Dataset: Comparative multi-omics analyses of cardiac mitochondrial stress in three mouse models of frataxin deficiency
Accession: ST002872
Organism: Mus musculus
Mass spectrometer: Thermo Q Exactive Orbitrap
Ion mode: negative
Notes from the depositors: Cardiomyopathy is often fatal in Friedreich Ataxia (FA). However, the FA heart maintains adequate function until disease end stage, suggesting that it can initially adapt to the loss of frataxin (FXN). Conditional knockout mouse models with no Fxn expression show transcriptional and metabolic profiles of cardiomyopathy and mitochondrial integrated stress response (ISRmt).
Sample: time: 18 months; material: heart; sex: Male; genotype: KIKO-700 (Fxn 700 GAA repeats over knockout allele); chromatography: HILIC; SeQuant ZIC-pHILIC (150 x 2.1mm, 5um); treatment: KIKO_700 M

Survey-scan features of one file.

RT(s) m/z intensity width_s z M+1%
342 89.024 1.0e6 8 - -
343 168.005 2.3e5 5 - -
348 112.052 3.5e6 206 - -
351 146.966 4.3e5 29 - -
361 122.025 1.8e5 28 - -
365 89.024 1.1e6 27 - -
365 110.025 2.7e5 311 - -
366 243.062 6.9e6 16 1 10
366 279.039 3.3e6 16 1 10
366 303.083 1.2e6 16 1 12
366 133.992 3.6e5 15 1 4
366 325.065 3.2e5 18 1 11
367 306.058 2.2e6 22 1 10
370 129.019 4.9e5 28 - -
374 287.161 8.6e5 15 1 14
375 122.025 1.8e5 18 - -
376 151.061 2.0e5 20 1 8
379 88.004 9.2e5 109 - -
379 129.019 4.9e5 6 - -
380 112.052 1.9e6 36 - -
381 117.056 3.5e5 35 1 6
384 135.031 9.3e6 15 1 5
384 89.024 1.2e6 14 - -
385 293.052 5.1e5 11 1 11
385 220.009 3.1e5 17 - -
385 171.008 1.5e5 14 - -
386 217.034 3.8e5 19 1 8
386 192.990 2.3e5 19 - -
388 299.037 1.6e5 20 - -
390 109.004 5.2e6 155 - -
390 89.024 1.2e6 12 - -
390 117.019 1.1e6 110 - -
390 136.999 3.2e5 166 - -
390 208.986 3.2e5 46 1 7
390 134.895 3.1e5 24 - -
390 96.970 2.2e5 27 - -
398 299.006 1.6e5 24 1 10
399 229.048 2.4e5 13 1 10
402 253.093 1.5e6 15 1 10
402 129.019 5.0e5 26 - -
402 193.072 2.2e5 15 1 8
405 103.040 1.0e6 19 1 5
405 122.025 1.8e5 8 - -
406 146.966 5.2e5 35 - -
407 164.072 4.0e6 12 1 10
410 129.019 5.5e5 5 - -
418 158.118 5.3e5 14 1 9
420 202.108 2.8e5 14 1 10
420 262.129 2.1e5 14 1 15
421 130.087 1.0e7 14 1 0
421 131.091 6.5e5 14 1 4
422 180.033 3.1e5 10 1 8
431 89.024 1.3e6 43 - -
433 437.214 2.6e5 11 1 20
433 486.184 1.9e5 11 1 20
433 254.080 1.6e5 14 1 11
435 267.073 1.4e7 16 1 11
435 218.103 4.9e6 12 1 9
435 535.154 7.1e5 12 1 26
435 309.113 4.6e5 14 1 12
435 330.069 4.5e5 15 1 12
435 281.099 4.0e5 14 1 10
435 303.050 3.7e5 15 1 11
435 557.136 2.6e5 15 1 27
435 122.025 2.0e5 44 - -
435 268.071 1.6e5 16 - -
437 117.019 1.2e6 5 - -
440 349.076 3.7e5 22 - -
443 112.052 1.8e6 59 - -
443 88.004 9.7e5 67 - -
445 130.051 2.7e5 8 1 7
446 129.019 7.0e5 59 - -
450 89.024 1.3e6 22 - -
450 145.051 1.6e5 24 - -
452 299.006 2.0e5 33 - -
452 174.992 1.6e5 37 - -
455 166.018 4.3e5 17 - -
460 103.040 9.7e6 5 - -
460 233.030 2.8e5 91 - -
460 142.998 1.8e5 23 - -
460 181.050 1.5e5 15 1 9
463 185.043 1.6e5 14 - -
464 203.083 7.7e5 15 1 14
464 242.078 6.6e5 15 1 10
464 199.038 3.3e5 18 1 8
464 196.028 1.5e5 13 - -
465 103.040 1.1e7 13 1 0
465 223.082 2.1e6 15 1 9
465 104.043 5.6e5 17 1 15
465 147.030 3.6e5 155 - -
465 163.061 2.9e5 15 1 7
467 148.044 1.4e6 8 1 6
467 208.986 3.7e5 36 - -
467 258.075 2.6e5 13 1 10
467 222.098 2.5e5 18 1 13
467 285.094 2.4e5 13 1 11
468 226.996 1.5e6 22 1 7
468 226.012 2.2e5 37 - -
468 142.998 2.1e5 14 - -
468 191.020 1.6e5 78 - -
